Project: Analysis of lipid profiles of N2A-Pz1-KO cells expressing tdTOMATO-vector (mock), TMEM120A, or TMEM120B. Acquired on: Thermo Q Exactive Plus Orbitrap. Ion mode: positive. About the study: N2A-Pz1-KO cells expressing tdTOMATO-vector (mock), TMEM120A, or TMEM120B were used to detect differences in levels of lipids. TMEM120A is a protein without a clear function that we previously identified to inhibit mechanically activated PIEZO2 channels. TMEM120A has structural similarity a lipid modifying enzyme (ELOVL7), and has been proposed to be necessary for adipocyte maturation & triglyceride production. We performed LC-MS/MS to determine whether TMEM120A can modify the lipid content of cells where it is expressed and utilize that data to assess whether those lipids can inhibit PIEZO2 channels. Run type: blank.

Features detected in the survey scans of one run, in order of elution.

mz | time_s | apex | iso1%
442.124 | 830 | 1.4e4 | -
497.359 | 830 | 1.4e4 | -
383.351 | 830 | 1.3e4 | -
556.493 | 831 | 1.9e4 | -
498.399 | 831 | 1.5e4 | -
394.300 | 831 | 1.4e4 | -
434.334 | 831 | 1.3e4 | -
765.577 | 831 | 1.4e4 | -
381.372 | 831 | 1.3e4 | -
576.498 | 832 | 3.2e4 | 32
564.571 | 832 | 1.9e4 | -
446.238 | 832 | 1.4e4 | -
385.382 | 832 | 1.4e4 | -
476.381 | 833 | 2.4e4 | -
520.472 | 833 | 2.0e4 | -
343.295 | 833 | 1.4e4 | -
522.443 | 833 | 1.4e4 | -
714.249 | 833 | 1.4e4 | -
497.396 | 834 | 2.6e4 | -
302.196 | 834 | 1.4e4 | -
547.399 | 834 | 4.3e4 | 37
582.593 | 834 | 3.9e4 | 42
544.493 | 834 | 2.7e4 | -
610.624 | 834 | 2.2e4 | -
684.395 | 834 | 1.7e4 | -
494.493 | 834 | 1.5e4 | -
563.486 | 835 | 2.1e4 | -
363.230 | 835 | 1.5e4 | -
365.377 | 835 | 2.3e4 | -
463.487 | 835 | 2.0e4 | -
404.235 | 835 | 1.7e4 | -
549.449 | 835 | 1.3e4 | -
529.888 | 835 | 1.3e4 | -
560.520 | 836 | 2.9e4 | -
444.419 | 836 | 2.6e4 | -
396.419 | 836 | 2.1e4 | -
383.330 | 836 | 1.8e4 | -
517.425 | 836 | 1.7e4 | -
562.482 | 836 | 4.8e4 | -
764.639 | 836 | 3.0e4 | -
578.586 | 836 | 2.7e4 | -
615.499 | 836 | 1.4e4 | -
607.958 | 837 | 2.3e4 | -
687.559 | 837 | 2.0e4 | -
511.375 | 837 | 4.4e4 | 33
584.561 | 837 | 3.1e4 | -
693.708 | 837 | 2.2e4 | 95
521.163 | 837 | 1.6e4 | -
530.402 | 838 | 2.4e4 | -
600.480 | 838 | 2.1e4 | -
650.571 | 838 | 2.1e4 | -
500.503 | 838 | 1.8e4 | -
529.502 | 838 | 1.6e4 | -
409.382 | 838 | 1.6e4 | -
691.605 | 839 | 3.1e4 | -
1056.275 | 839 | 2.1e4 | -
427.393 | 839 | 1.7e4 | -
610.503 | 839 | 1.4e4 | -
341.360 | 839 | 1.3e4 | -
436.399 | 839 | 1.6e4 | -
715.590 | 839 | 1.6e4 | -
531.406 | 839 | 1.5e4 | -
1057.276 | 840 | 2.4e4 | 96
592.602 | 840 | 1.9e4 | -
394.412 | 840 | 1.6e4 | -
569.453 | 841 | 5.0e4 | -
500.539 | 841 | 2.9e4 | -
634.539 | 841 | 2.7e4 | -
316.284 | 841 | 1.6e4 | -
764.348 | 841 | 1.4e4 | -
469.425 | 841 | 4.1e4 | -
497.456 | 841 | 3.4e4 | -
611.464 | 841 | 3.3e4 | 47
508.508 | 841 | 2.1e4 | -
305.251 | 841 | 2.1e4 | -
564.498 | 842 | 3.8e4 | -
580.493 | 842 | 2.8e4 | -
385.346 | 842 | 2.0e4 | -
439.414 | 842 | 2.0e4 | -
306.263 | 842 | 1.8e4 | -
310.201 | 842 | 1.6e4 | -
486.524 | 842 | 1.4e4 | -
414.357 | 842 | 1.4e4 | -
996.308 | 842 | 5.4e4 | -
393.408 | 842 | 4.8e4 | -
998.307 | 842 | 4.5e4 | 56
686.555 | 842 | 4.5e4 | -
614.496 | 842 | 3.6e4 | -
737.566 | 842 | 2.3e4 | -
564.917 | 842 | 1.7e4 | -
585.564 | 842 | 1.6e4 | -
754.280 | 843 | 3.5e4 | 64
713.233 | 843 | 2.6e4 | -
359.330 | 843 | 2.3e4 | -
446.238 | 843 | 2.1e4 | -
599.579 | 843 | 1.8e4 | -
394.300 | 843 | 1.6e4 | -
445.408 | 843 | 1.5e4 | -
421.440 | 843 | 1.3e4 | -
1163.339 | 844 | 4.4e4 | 56
491.481 | 844 | 3.5e4 | -
592.529 | 844 | 3.0e4 | -
567.915 | 844 | 2.7e4 | -
491.407 | 844 | 2.6e4 | -
570.508 | 844 | 2.2e4 | -
582.509 | 844 | 2.1e4 | -
302.196 | 844 | 1.8e4 | -
712.233 | 844 | 3.4e4 | -
627.233 | 844 | 2.1e4 | -
498.524 | 844 | 2.0e4 | -
608.524 | 844 | 1.6e4 | -
505.495 | 845 | 3.0e4 | -
512.503 | 845 | 2.8e4 | -
517.211 | 845 | 2.0e4 | -
535.883 | 845 | 1.7e4 | -
466.321 | 845 | 1.5e4 | -
452.454 | 845 | 2.3e4 | -
683.489 | 845 | 2.2e4 | -
324.237 | 845 | 1.9e4 | -
1114.352 | 845 | 1.8e4 | 85
521.163 | 845 | 1.7e4 | -
494.565 | 845 | 1.6e4 | -
309.315 | 845 | 1.4e4 | -
490.264 | 845 | 1.3e4 | -
997.309 | 846 | 5.1e4 | -
482.493 | 846 | 4.5e4 | 43
570.457 | 846 | 4.4e4 | -
514.519 | 846 | 3.3e4 | -
721.505 | 846 | 2.9e4 | -
531.467 | 846 | 2.5e4 | -
396.331 | 846 | 2.1e4 | -
565.501 | 846 | 2.0e4 | -
310.230 | 846 | 1.9e4 | -
433.440 | 846 | 1.9e4 | -
705.526 | 846 | 1.8e4 | -
343.295 | 846 | 1.5e4 | -
589.566 | 846 | 5.0e4 | -
730.216 | 846 | 5.0e4 | 121
700.571 | 846 | 4.8e4 | -
722.526 | 846 | 4.8e4 | 49
446.347 | 846 | 1.6e4 | -
392.227 | 846 | 1.5e4 | -
778.588 | 847 | 4.7e4 | -
690.686 | 847 | 2.2e4 | -
463.450 | 847 | 2.0e4 | -
456.140 | 847 | 1.6e4 | -
372.256 | 847 | 1.5e4 | -
358.310 | 847 | 1.4e4 | -
598.576 | 847 | 3.6e4 | -
497.511 | 847 | 3.4e4 | -
723.510 | 847 | 3.1e4 | -
732.716 | 847 | 2.4e4 | -
814.639 | 847 | 2.1e4 | -
466.469 | 848 | 3.3e4 | -
470.456 | 848 | 2.5e4 | -
676.670 | 848 | 2.1e4 | -
487.447 | 848 | 2.1e4 | -
373.346 | 848 | 2.0e4 | -
423.308 | 848 | 1.7e4 | -
394.243 | 848 | 1.4e4 | -
436.239 | 848 | 1.4e4 | -
523.472 | 848 | 3.0e4 | -
695.498 | 848 | 2.9e4 | -
701.575 | 848 | 2.6e4 | -
779.592 | 848 | 2.6e4 | -
503.479 | 848 | 1.9e4 | -
533.454 | 848 | 1.8e4 | -
392.373 | 848 | 1.7e4 | -
526.482 | 848 | 1.6e4 | -
500.503 | 848 | 1.6e4 | -
732.215 | 849 | 3.8e4 | -
572.488 | 849 | 3.1e4 | -
529.538 | 849 | 2.2e4 | -
706.067 | 849 | 2.0e4 | -
374.326 | 849 | 1.9e4 | -
479.482 | 849 | 4.9e4 | -
566.477 | 849 | 4.2e4 | 47
505.458 | 849 | 3.3e4 | -
567.914 | 849 | 2.5e4 | -
723.485 | 849 | 2.3e4 | -
325.310 | 849 | 2.0e4 | -
1130.293 | 849 | 1.5e4 | -
326.377 | 849 | 1.4e4 | -
544.418 | 850 | 5.4e4 | 49
650.571 | 850 | 2.8e4 | -
529.502 | 850 | 2.3e4 | -
623.498 | 850 | 2.2e4 | -
590.569 | 850 | 2.2e4 | -
367.190 | 850 | 2.2e4 | -
544.529 | 850 | 2.2e4 | -
1131.294 | 850 | 2.1e4 | 86
527.391 | 850 | 1.9e4 | -
586.540 | 850 | 1.7e4 | -
400.349 | 850 | 1.4e4 | -
429.372 | 850 | 1.3e4 | -
563.464 | 850 | 3.3e4 | -
312.253 | 850 | 2.5e4 | -
519.474 | 850 | 2.1e4 | -
517.211 | 850 | 1.9e4 | -
314.341 | 850 | 1.6e4 | -
517.495 | 850 | 1.6e4 | -
533.490 | 851 | 2.0e4 | -
570.545 | 851 | 2.0e4 | -
316.248 | 851 | 1.4e4 | -
580.602 | 852 | 4.5e4 | 40
505.422 | 852 | 3.9e4 | -
511.471 | 852 | 3.2e4 | -
584.472 | 852 | 1.8e4 | -
480.485 | 852 | 1.8e4 | -
446.238 | 852 | 1.5e4 | -
1071.327 | 852 | 4.7e4 | 90
636.556 | 852 | 3.1e4 | -
602.517 | 852 | 1.5e4 | -
618.979 | 852 | 1.4e4 | -
512.539 | 853 | 2.6e4 | -
355.283 | 853 | 1.8e4 | -
535.882 | 853 | 1.6e4 | -
958.670 | 853 | 1.6e4 | -
483.440 | 853 | 5.5e4 | -
729.606 | 853 | 2.5e4 | -
595.621 | 853 | 1.6e4 | -
370.331 | 853 | 1.6e4 | -
545.457 | 853 | 1.6e4 | -
302.268 | 853 | 1.5e4 | -
340.320 | 853 | 1.3e4 | -
442.337 | 854 | 1.6e4 | -
371.101 | 854 | 1.5e4 | -
592.602 | 854 | 1.5e4 | -
1070.327 | 854 | 4.9e4 | -
589.480 | 854 | 1.9e4 | -
498.487 | 854 | 1.4e4 | -
316.284 | 854 | 1.3e4 | -
828.299 | 855 | 5.3e4 | 80
335.199 | 855 | 1.9e4 | -
484.443 | 855 | 1.7e4 | -
615.499 | 855 | 1.6e4 | -
411.430 | 855 | 1.5e4 | -
395.388 | 855 | 1.5e4 | -
532.439 | 855 | 4.8e4 | 41
786.252 | 855 | 3.6e4 | 76
1073.326 | 855 | 2.8e4 | 57
302.196 | 855 | 1.4e4 | -
426.263 | 855 | 1.4e4 | -
612.592 | 856 | 2.8e4 | -
606.617 | 856 | 2.3e4 | -
585.527 | 856 | 1.9e4 | -
600.467 | 856 | 1.5e4 | -
628.511 | 856 | 5.0e4 | 47
379.393 | 856 | 2.3e4 | -
366.139 | 856 | 1.6e4 | -
422.383 | 856 | 1.4e4 | -
445.438 | 856 | 1.3e4 | -
421.440 | 857 | 5.2e4 | 40
769.724 | 857 | 4.1e4 | 70
512.467 | 857 | 2.1e4 | -
733.558 | 857 | 2.0e4 | -
757.548 | 857 | 2.0e4 | -
392.264 | 857 | 1.8e4 | -
338.107 | 857 | 1.3e4 | -
584.524 | 858 | 4.9e4 | -
567.440 | 858 | 2.0e4 | -
359.206 | 858 | 1.7e4 | -
553.459 | 858 | 1.7e4 | -
814.283 | 858 | 1.5e4 | -
628.498 | 858 | 1.4e4 | -
567.573 | 858 | 3.4e4 | -
793.665 | 858 | 2.9e4 | 52
577.480 | 858 | 2.8e4 | -
584.473 | 858 | 1.6e4 | -
424.451 | 858 | 1.6e4 | -
385.346 | 858 | 1.4e4 | -
515.486 | 858 | 1.4e4 | -
611.627 | 859 | 2.0e4 | -
608.633 | 859 | 1.3e4 | -
668.693 | 859 | 2.7e4 | -
519.438 | 859 | 1.7e4 | -
726.285 | 859 | 1.7e4 | -
490.264 | 859 | 1.7e4 | -
526.482 | 859 | 1.6e4 | -
664.020 | 859 | 1.5e4 | -
537.487 | 860 | 2.8e4 | -
387.361 | 860 | 1.9e4 | -
358.310 | 860 | 1.3e4 | -
610.624 | 860 | 4.6e4 | -
719.542 | 860 | 2.4e4 | -
477.502 | 860 | 1.6e4 | -
453.429 | 860 | 1.5e4 | -
437.345 | 860 | 1.5e4 | -
395.388 | 860 | 1.3e4 | -
535.882 | 861 | 2.3e4 | -
440.482 | 861 | 1.8e4 | -
364.341 | 861 | 1.7e4 | -
310.222 | 861 | 1.4e4 | -
315.252 | 861 | 1.4e4 | -
311.313 | 861 | 1.4e4 | -
306.263 | 861 | 1.4e4 | -
505.534 | 862 | 1.9e4 | -
529.888 | 862 | 1.6e4 | -
343.295 | 862 | 1.4e4 | -
568.565 | 862 | 2.8e4 | -
467.445 | 862 | 2.3e4 | -
542.550 | 862 | 2.1e4 | -
541.407 | 863 | 2.1e4 | -
322.258 | 863 | 1.4e4 | -
610.540 | 864 | 3.8e4 | 37
407.424 | 864 | 3.1e4 | -
449.434 | 864 | 1.5e4 | -
563.389 | 864 | 1.3e4 | -
1144.346 | 864 | 4.6e4 | 106
367.393 | 864 | 1.9e4 | -
302.144 | 864 | 1.8e4 | -
446.347 | 864 | 1.5e4 | -
410.347 | 864 | 1.3e4 | -
664.623 | 864 | 1.3e4 | -
543.455 | 864 | 1.3e4 | -
598.540 | 865 | 3.0e4 | -
442.337 | 865 | 1.4e4 | -
446.238 | 865 | 1.4e4 | -
862.268 | 865 | 2.0e4 | -
520.471 | 866 | 2.1e4 | -
512.467 | 866 | 1.8e4 | -
747.574 | 866 | 1.5e4 | -
902.318 | 866 | 3.0e4 | -
389.214 | 866 | 1.5e4 | -
373.273 | 866 | 1.3e4 | -
643.530 | 867 | 2.9e4 | -
861.271 | 867 | 2.4e4 | -
436.459 | 867 | 2.0e4 | -
838.233 | 867 | 1.6e4 | -
329.246 | 867 | 1.4e4 | -
742.618 | 867 | 4.6e4 | 52
391.354 | 867 | 3.6e4 | -
903.318 | 868 | 2.5e4 | 82
620.633 | 868 | 2.3e4 | -
409.440 | 868 | 1.7e4 | -
626.607 | 868 | 1.4e4 | -
358.310 | 868 | 1.3e4 | -
449.435 | 868 | 1.3e4 | -
860.270 | 868 | 3.2e4 | -
359.206 | 868 | 2.2e4 | -
579.926 | 868 | 1.8e4 | -
348.274 | 868 | 1.5e4 | -
837.235 | 869 | 3.9e4 | -
562.561 | 869 | 1.5e4 | -
776.269 | 869 | 1.9e4 | -
586.576 | 869 | 1.8e4 | -
656.618 | 869 | 1.7e4 | -
600.480 | 869 | 1.6e4 | -
526.482 | 869 | 1.6e4 | -
519.438 | 869 | 1.6e4 | -
764.348 | 869 | 1.5e4 | -
435.455 | 870 | 5.3e4 | -
493.497 | 870 | 4.8e4 | -
533.528 | 870 | 2.6e4 | -
550.555 | 870 | 1.9e4 | -
556.602 | 871 | 4.7e4 | 55
757.637 | 871 | 4.6e4 | -
595.945 | 871 | 4.2e4 | -
547.542 | 871 | 2.3e4 | -
533.490 | 871 | 2.0e4 | -
302.268 | 871 | 1.4e4 | -
445.408 | 871 | 1.4e4 | -
344.315 | 871 | 1.4e4 | -
775.270 | 871 | 4.3e4 | -
573.452 | 871 | 2.9e4 | -
556.566 | 871 | 2.5e4 | -
310.201 | 871 | 1.5e4 | -
446.238 | 871 | 1.4e4 | -
449.360 | 871 | 1.3e4 | -
684.613 | 871 | 1.3e4 | -
383.330 | 871 | 1.3e4 | -
570.581 | 872 | 4.0e4 | -
561.558 | 872 | 3.1e4 | -
542.586 | 872 | 3.0e4 | -
494.501 | 872 | 2.0e4 | -
494.411 | 872 | 1.6e4 | -
584.597 | 872 | 1.3e4 | -
507.513 | 872 | 5.5e4 | -
761.589 | 872 | 2.3e4 | 70
446.347 | 872 | 1.5e4 | -
600.519 | 873 | 4.9e4 | 43
428.381 | 873 | 1.7e4 | -
392.227 | 873 | 1.6e4 | -
333.334 | 873 | 1.3e4 | -
525.543 | 873 | 2.1e4 | -
426.263 | 873 | 1.6e4 | -
575.537 | 873 | 1.4e4 | -
628.498 | 873 | 1.3e4 | -
508.517 | 874 | 1.9e4 | -
324.238 | 874 | 1.7e4 | -
571.585 | 874 | 1.5e4 | -
451.908 | 874 | 1.3e4 | -
612.555 | 874 | 4.9e4 | -
450.430 | 874 | 4.8e4 | -
656.543 | 874 | 4.0e4 | -
552.506 | 874 | 2.4e4 | -
432.280 | 874 | 1.6e4 | -
364.341 | 874 | 1.5e4 | -
628.550 | 874 | 1.4e4 | -
436.254 | 874 | 1.4e4 | -
